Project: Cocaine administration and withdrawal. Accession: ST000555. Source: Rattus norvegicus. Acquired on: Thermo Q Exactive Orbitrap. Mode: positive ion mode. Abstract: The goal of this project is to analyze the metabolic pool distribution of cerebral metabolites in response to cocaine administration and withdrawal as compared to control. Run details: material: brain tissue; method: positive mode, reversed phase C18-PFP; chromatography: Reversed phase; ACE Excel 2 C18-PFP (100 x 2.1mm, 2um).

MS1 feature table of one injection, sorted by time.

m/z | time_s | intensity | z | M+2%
550.5 | 184 | 5.6e4 | - | -
974.9 | 184 | 5.0e4 | - | -
707.2 | 184 | 4.5e4 | - | -
774.2 | 184 | 4.1e4 | - | -
965.3 | 184 | 4.1e4 | - | -
998.9 | 184 | 3.7e4 | - | -
960.5 | 184 | 3.3e4 | - | -
766.8 | 184 | 1.3e5 | - | -
788.3 | 184 | 1.2e5 | - | -
778.6 | 184 | 7.3e4 | - | -
776.4 | 184 | 7.0e4 | - | -
566.4 | 184 | 6.1e4 | - | -
957.5 | 184 | 5.9e4 | - | -
943.9 | 184 | 4.2e4 | - | -
650.0 | 184 | 4.2e4 | - | -
547.5 | 184 | 3.7e4 | - | -
728.5 | 184 | 3.6e4 | - | -
943.0 | 184 | 3.6e4 | - | -
656.9 | 184 | 3.5e4 | - | -
964.1 | 184 | 3.3e4 | - | -
811.3 | 184 | 1.4e5 | - | -
741.7 | 184 | 1.3e5 | - | -
981.9 | 184 | 1.2e5 | - | -
731.1 | 184 | 9.6e4 | - | -
719.5 | 184 | 7.9e4 | 1 | -
931.7 | 184 | 7.4e4 | - | -
867.3 | 184 | 7.3e4 | - | -
411.4 | 184 | 4.6e4 | - | -
724.8 | 184 | 4.5e4 | - | -
307.4 | 184 | 4.1e4 | - | -
999.7 | 184 | 3.8e4 | - | -
697.6 | 184 | 3.5e4 | - | -
907.2 | 184 | 3.4e4 | - | -
751.2 | 184 | 3.2e4 | - | -
788.9 | 185 | 1.4e5 | - | -
718.7 | 185 | 1.4e5 | 1 | 23
958.0 | 185 | 8.4e4 | - | -
749.4 | 185 | 8.0e4 | 1 | -
931.2 | 185 | 7.3e4 | - | -
249.2 | 185 | 6.4e4 | - | -
831.1 | 185 | 6.2e4 | - | -
988.8 | 185 | 5.0e4 | - | -
675.1 | 185 | 4.9e4 | - | -
802.5 | 185 | 4.5e4 | - | -
172.2 | 185 | 4.5e4 | - | -
825.3 | 185 | 4.2e4 | - | -
473.6 | 185 | 3.8e4 | - | -
904.4 | 185 | 3.8e4 | - | -
936.0 | 185 | 3.7e4 | 1 | -
795.2 | 185 | 1.5e5 | - | -
578.6 | 185 | 1.1e5 | 1 | -
776.9 | 185 | 6.8e4 | - | -
817.1 | 185 | 6.3e4 | - | -
747.1 | 185 | 5.7e4 | - | -
821.1 | 185 | 5.3e4 | - | -
901.6 | 185 | 4.7e4 | - | -
963.2 | 185 | 4.0e4 | - | -
174.2 | 186 | 6.8e4 | - | -
127.2 | 186 | 5.9e4 | - | -
808.4 | 186 | 3.7e4 | - | -
849.2 | 186 | 3.4e4 | - | -
702.2 | 186 | 1.3e5 | - | -
774.6 | 186 | 1.1e5 | - | -
878.0 | 186 | 1.0e5 | - | -
877.3 | 186 | 8.2e4 | - | -
753.2 | 186 | 7.2e4 | - | -
621.4 | 186 | 5.6e4 | - | -
619.7 | 186 | 5.3e4 | - | -
858.4 | 186 | 4.9e4 | - | -
636.6 | 186 | 4.2e4 | - | -
807.4 | 186 | 4.1e4 | - | -
507.9 | 186 | 3.7e4 | - | -
861.4 | 186 | 3.3e4 | - | -
818.7 | 186 | 8.8e4 | 1 | -
659.6 | 186 | 8.6e4 | - | -
853.5 | 186 | 8.0e4 | - | -
738.1 | 186 | 7.5e4 | - | -
817.6 | 186 | 5.3e4 | - | -
611.0 | 186 | 5.2e4 | - | -
882.3 | 186 | 5.2e4 | - | -
772.8 | 186 | 4.8e4 | - | -
612.2 | 186 | 4.8e4 | - | -
765.4 | 186 | 4.7e4 | - | -
846.5 | 186 | 4.5e4 | - | -
273.2 | 186 | 4.5e4 | - | -
826.2 | 186 | 4.5e4 | - | -
833.8 | 186 | 4.3e4 | - | -
796.8 | 186 | 4.2e4 | - | -
553.8 | 186 | 3.9e4 | - | -
969.2 | 186 | 3.9e4 | - | -
805.9 | 186 | 3.7e4 | - | -
671.3 | 186 | 3.5e4 | - | -
613.5 | 186 | 3.3e4 | - | -
905.9 | 186 | 3.2e4 | - | -
828.7 | 187 | 1.5e5 | 1 | -
171.0 | 187 | 1.1e5 | - | -
711.6 | 187 | 8.1e4 | - | -
378.2 | 187 | 8.1e4 | - | -
745.9 | 187 | 7.4e4 | - | -
961.7 | 187 | 5.8e4 | - | -
749.9 | 187 | 5.8e4 | - | -
644.8 | 187 | 5.5e4 | - | -
173.1 | 187 | 5.4e4 | - | -
825.7 | 187 | 4.4e4 | - | -
881.4 | 187 | 4.2e4 | - | -
835.8 | 187 | 3.6e4 | - | -
684.0 | 187 | 3.6e4 | - | -
685.9 | 187 | 3.3e4 | - | -
658.3 | 187 | 1.5e5 | - | -
454.9 | 187 | 1.2e5 | - | -
798.9 | 187 | 1.1e5 | - | -
138.3 | 187 | 9.4e4 | - | -
805.4 | 187 | 7.8e4 | 1 | -
267.2 | 187 | 7.4e4 | 1 | -
348.1 | 187 | 7.4e4 | - | -
779.4 | 187 | 6.2e4 | - | -
649.8 | 187 | 5.6e4 | - | -
618.8 | 187 | 5.4e4 | - | -
801.6 | 187 | 5.3e4 | - | -
156.1 | 187 | 5.0e4 | - | -
277.0 | 187 | 4.5e4 | - | -
669.5 | 187 | 3.9e4 | 1 | -
701.4 | 187 | 1.0e5 | - | -
779.9 | 187 | 9.3e4 | 1 | -
684.5 | 187 | 7.0e4 | - | -
795.8 | 187 | 5.9e4 | - | -
863.2 | 187 | 5.5e4 | - | -
789.5 | 187 | 4.5e4 | - | -
306.2 | 187 | 4.0e4 | - | -
883.3 | 187 | 3.5e4 | - | -
276.0 | 187 | 3.3e4 | - | -
747.7 | 187 | 3.3e4 | - | -
726.7 | 188 | 1.5e5 | 1 | -
773.4 | 188 | 9.3e4 | - | -
731.7 | 188 | 9.3e4 | - | -
968.7 | 188 | 8.0e4 | 1 | -
701.1 | 188 | 7.4e4 | - | -
783.1 | 188 | 6.1e4 | - | -
868.0 | 188 | 5.3e4 | - | -
639.5 | 188 | 5.2e4 | - | -
852.8 | 188 | 5.0e4 | - | -
735.9 | 188 | 4.7e4 | - | -
862.6 | 188 | 4.2e4 | - | -
800.7 | 188 | 3.9e4 | - | -
920.0 | 188 | 3.5e4 | - | -
764.1 | 188 | 7.7e4 | 1 | -
680.3 | 188 | 6.5e4 | - | -
565.1 | 188 | 5.8e4 | - | -
926.4 | 188 | 5.7e4 | - | -
619.1 | 188 | 5.5e4 | 1 | -
837.4 | 188 | 5.4e4 | 1 | -
849.4 | 188 | 4.9e4 | - | -
871.6 | 188 | 3.7e4 | - | -
505.7 | 188 | 3.2e4 | - | -
993.2 | 189 | 1.3e5 | 1 | -
925.9 | 189 | 1.1e5 | 1 | 23
844.2 | 189 | 6.2e4 | - | -
855.7 | 189 | 5.8e4 | - | -
662.0 | 189 | 5.4e4 | - | -
800.2 | 189 | 5.3e4 | - | -
769.2 | 189 | 4.9e4 | - | -
506.4 | 189 | 4.5e4 | - | -
857.0 | 189 | 4.4e4 | - | -
917.2 | 189 | 4.2e4 | - | -
830.5 | 189 | 4.0e4 | - | -
836.6 | 189 | 3.8e4 | - | -
963.2 | 189 | 3.3e4 | - | -
675.4 | 189 | 3.2e4 | - | -
752.8 | 189 | 1.2e5 | - | -
293.3 | 189 | 6.1e4 | - | -
781.5 | 189 | 5.6e4 | - | -
798.1 | 189 | 5.0e4 | - | -
943.7 | 189 | 4.9e4 | - | -
909.2 | 189 | 4.5e4 | - | -
717.7 | 189 | 4.1e4 | - | -
806.2 | 189 | 4.1e4 | - | -
729.0 | 189 | 3.7e4 | - | -
751.7 | 189 | 1.1e5 | - | -
694.5 | 189 | 9.9e4 | 1 | -
249.2 | 189 | 7.6e4 | - | -
708.0 | 189 | 6.2e4 | - | -
664.4 | 189 | 6.0e4 | - | -
594.3 | 189 | 5.0e4 | - | -
964.4 | 189 | 4.1e4 | - | -
740.4 | 189 | 3.2e4 | - | -
597.0 | 190 | 1.5e5 | - | -
757.0 | 190 | 9.7e4 | - | -
561.6 | 190 | 4.6e4 | - | -
848.3 | 190 | 4.4e4 | - | -
712.4 | 190 | 4.3e4 | - | -
679.8 | 190 | 4.0e4 | - | -
775.2 | 190 | 3.5e4 | - | -
228.1 | 190 | 3.4e4 | - | -
841.5 | 190 | 6.1e4 | - | -
761.9 | 190 | 6.0e4 | - | -
728.2 | 190 | 5.7e4 | - | -
690.5 | 190 | 5.2e4 | - | -
982.3 | 190 | 4.3e4 | - | -
767.6 | 190 | 3.9e4 | - | -
705.4 | 191 | 4.7e4 | - | -
967.3 | 191 | 3.8e4 | - | -
673.4 | 191 | 3.4e4 | - | -
737.3 | 191 | 3.3e4 | - | -
319.3 | 191 | 1.0e5 | 1 | -
748.3 | 191 | 6.6e4 | - | -
840.1 | 191 | 5.5e4 | - | -
688.5 | 191 | 4.9e4 | - | -
661.4 | 191 | 4.8e4 | - | -
981.3 | 191 | 3.9e4 | - | -
525.4 | 191 | 3.7e4 | - | -
359.3 | 191 | 3.6e4 | - | -
263.2 | 191 | 9.0e4 | 1 | -
753.6 | 191 | 8.8e4 | 1 | -
826.8 | 191 | 7.4e4 | - | -
839.1 | 191 | 5.1e4 | - | -
754.4 | 191 | 4.9e4 | - | -
724.9 | 191 | 4.1e4 | - | -
725.9 | 191 | 3.9e4 | - | -
174.1 | 192 | 1.1e5 | - | -
603.0 | 192 | 8.0e4 | - | -
723.4 | 192 | 5.6e4 | - | -
232.1 | 192 | 5.1e4 | - | -
588.5 | 192 | 4.5e4 | - | -
915.1 | 192 | 4.0e4 | 1 | -
955.7 | 192 | 3.3e4 | - | -
191.1 | 192 | 3.3e4 | - | -
991.1 | 192 | 3.3e4 | - | -
593.7 | 192 | 3.3e4 | - | -
685.2 | 192 | 3.3e4 | - | -
692.4 | 192 | 3.2e4 | - | -
721.2 | 192 | 1.3e5 | - | -
791.8 | 192 | 1.0e5 | 1 | -
583.9 | 192 | 8.4e4 | - | -
907.8 | 192 | 5.6e4 | - | -
816.2 | 192 | 5.3e4 | - | -
881.2 | 192 | 5.3e4 | - | -
361.2 | 192 | 4.4e4 | - | -
362.2 | 192 | 4.2e4 | 1 | -
516.0 | 192 | 4.2e4 | - | -
729.8 | 192 | 3.9e4 | - | -
806.9 | 192 | 3.8e4 | 1 | -
190.2 | 192 | 3.5e4 | - | -
814.7 | 192 | 3.4e4 | - | -
612.1 | 192 | 3.4e4 | - | -
730.8 | 192 | 3.2e4 | - | -
948.4 | 192 | 3.2e4 | 1 | -
587.9 | 193 | 1.2e5 | - | -
853.5 | 193 | 7.1e4 | - | -
784.7 | 193 | 6.3e4 | - | -
876.9 | 193 | 5.1e4 | - | -
874.1 | 193 | 4.8e4 | 1 | -
712.8 | 193 | 4.4e4 | - | -
726.3 | 193 | 4.2e4 | - | -
755.7 | 193 | 4.0e4 | - | -
770.8 | 193 | 8.7e4 | 1 | -
809.1 | 193 | 7.6e4 | - | -
938.9 | 193 | 4.8e4 | - | -
604.3 | 193 | 4.4e4 | - | -
780.2 | 193 | 4.2e4 | - | -
724.5 | 193 | 3.3e4 | - | -
770.1 | 194 | 6.5e4 | - | -
923.6 | 194 | 6.3e4 | - | -
911.8 | 194 | 5.7e4 | 1 | -
495.2 | 194 | 5.5e4 | - | -
187.0 | 194 | 5.4e4 | - | -
582.5 | 194 | 5.4e4 | - | -
250.2 | 194 | 5.1e4 | - | -
602.4 | 194 | 4.8e4 | - | -
95.2 | 194 | 4.5e4 | - | -
616.4 | 194 | 4.3e4 | - | -
939.4 | 194 | 4.3e4 | - | -
931.0 | 194 | 4.1e4 | 1 | -
496.2 | 194 | 4.1e4 | - | -
609.3 | 194 | 3.7e4 | - | -
709.1 | 194 | 3.6e4 | - | -
621.4 | 194 | 3.5e4 | - | -
715.6 | 194 | 3.5e4 | - | -
892.3 | 194 | 7.1e4 | - | -
104.2 | 194 | 5.4e4 | - | -
648.7 | 194 | 4.6e4 | - | -
913.8 | 194 | 4.5e4 | - | -
788.6 | 194 | 4.0e4 | - | -
729.4 | 194 | 3.5e4 | - | -
916.7 | 194 | 3.5e4 | 1 | -
756.7 | 194 | 3.3e4 | - | -
700.2 | 194 | 3.3e4 | 1 | -
710.1 | 194 | 4.1e4 | - | -
730.2 | 194 | 4.0e4 | - | -
672.3 | 194 | 3.5e4 | - | -
316.2 | 194 | 3.3e4 | - | -
704.4 | 194 | 3.2e4 | - | -
892.7 | 195 | 1.5e5 | - | -
718.3 | 195 | 6.9e4 | - | -
315.2 | 195 | 6.7e4 | - | -
751.3 | 195 | 4.7e4 | - | -
550.3 | 195 | 4.3e4 | - | -
923.2 | 195 | 3.3e4 | - | -
746.5 | 195 | 8.2e4 | - | -
714.2 | 195 | 7.9e4 | - | -
194.1 | 195 | 7.5e4 | - | -
813.6 | 195 | 6.8e4 | - | -
751.9 | 195 | 4.6e4 | - | -
750.2 | 195 | 4.3e4 | - | -
638.4 | 195 | 4.1e4 | 1 | -
606.9 | 195 | 3.9e4 | - | -
633.7 | 195 | 3.7e4 | - | -
608.1 | 195 | 3.2e4 | - | -
888.2 | 196 | 7.9e4 | - | -
664.4 | 196 | 6.3e4 | 1 | -
762.2 | 196 | 5.0e4 | - | -
177.1 | 196 | 4.9e4 | - | -
745.7 | 196 | 4.8e4 | - | -
901.3 | 196 | 3.8e4 | - | -
814.0 | 196 | 3.6e4 | - | -
820.3 | 196 | 3.3e4 | - | -
860.7 | 196 | 1.2e5 | 1 | -
889.1 | 196 | 9.8e4 | 1 | -
688.7 | 196 | 6.7e4 | - | -
299.2 | 196 | 5.1e4 | - | -
834.9 | 196 | 3.6e4 | - | -
654.7 | 196 | 3.2e4 | - | -
666.7 | 196 | 1.3e5 | 1 | -
184.1 | 196 | 9.4e4 | - | -
860.4 | 196 | 7.1e4 | 1 | -
248.1 | 196 | 6.4e4 | - | -
95.6 | 196 | 6.4e4 | - | -
861.3 | 196 | 5.5e4 | - | -
840.7 | 196 | 5.4e4 | - | -
774.4 | 196 | 4.6e4 | - | -
721.2 | 196 | 4.1e4 | - | -
247.3 | 196 | 4.1e4 | - | -
731.0 | 197 | 7.1e4 | - | -
767.4 | 197 | 4.2e4 | - | -
893.8 | 197 | 3.6e4 | - | -
895.0 | 197 | 3.5e4 | - | -
743.8 | 198 | 1.2e5 | - | -
303.3 | 198 | 6.5e4 | - | -
262.1 | 198 | 1.3e5 | - | -
218.2 | 198 | 7.2e4 | - | -
798.1 | 198 | 4.8e4 | - | -
880.8 | 198 | 4.0e4 | - | -
660.0 | 198 | 3.4e4 | 1 | -
879.8 | 198 | 3.4e4 | - | -
744.3 | 198 | 6.5e4 | - | -
849.7 | 198 | 4.2e4 | - | -
824.9 | 198 | 4.1e4 | 1 | -
880.3 | 198 | 4.0e4 | - | -
918.7 | 198 | 3.9e4 | - | -
831.9 | 198 | 3.6e4 | - | -
917.8 | 198 | 3.4e4 | - | -
179.2 | 198 | 3.2e4 | - | -
278.0 | 199 | 6.0e4 | - | -
296.2 | 199 | 3.9e4 | - | -
301.2 | 199 | 3.9e4 | - | -
462.4 | 199 | 3.6e4 | - | -
463.4 | 199 | 3.6e4 | - | -
910.4 | 199 | 3.4e4 | - | -
769.0 | 199 | 7.1e4 | - | -
918.1 | 199 | 4.0e4 | - | -
769.5 | 199 | 3.7e4 | 1 | -
150.3 | 200 | 1.5e5 | - | -
783.1 | 200 | 1.1e5 | - | -
280.2 | 200 | 7.2e4 | - | -
794.5 | 200 | 5.4e4 | 1 | -
350.2 | 200 | 3.8e4 | - | -
780.9 | 200 | 3.2e4 | - | -
214.0 | 200 | 6.5e4 | - | -
818.6 | 200 | 3.9e4 | - | -
635.6 | 200 | 3.4e4 | - | -
594.3 | 200 | 3.2e4 | - | -
677.5 | 200 | 1.2e5 | 1 | -
195.1 | 200 | 8.0e4 | - | -
682.3 | 200 | 3.8e4 | 1 | -
197.0 | 201 | 1.0e5 | - | -
707.5 | 201 | 5.4e4 | - | -
175.1 | 201 | 4.2e4 | - | -
967.7 | 201 | 3.9e4 | - | -
894.4 | 201 | 3.8e4 | - | -
702.9 | 201 | 6.9e4 | - | -
859.3 | 201 | 3.2e4 | - | -
948.4 | 202 | 1.1e5 | 1 | -
645.2 | 202 | 8.1e4 | - | -
378.2 | 202 | 3.4e4 | - | -
896.6 | 202 | 1.4e5 | - | -
656.5 | 202 | 4.7e4 | - | -
679.5 | 202 | 4.1e4 | - | -
793.9 | 202 | 3.7e4 | - | -
474.8 | 202 | 3.7e4 | - | -
376.3 | 202 | 3.3e4 | - | -
860.2 | 202 | 7.0e4 | 1 | -
971.9 | 202 | 4.5e4 | - | -
874.5 | 203 | 4.7e4 | 1 | -
184.2 | 203 | 9.7e4 | - | -
791.1 | 203 | 6.7e4 | - | -
244.2 | 203 | 4.1e4 | - | -
928.3 | 203 | 3.7e4 | 1 | -
884.8 | 204 | 5.9e4 | - | -
964.1 | 204 | 4.3e4 | - | -
355.4 | 204 | 4.0e4 | - | -
900.2 | 204 | 3.6e4 | - | -
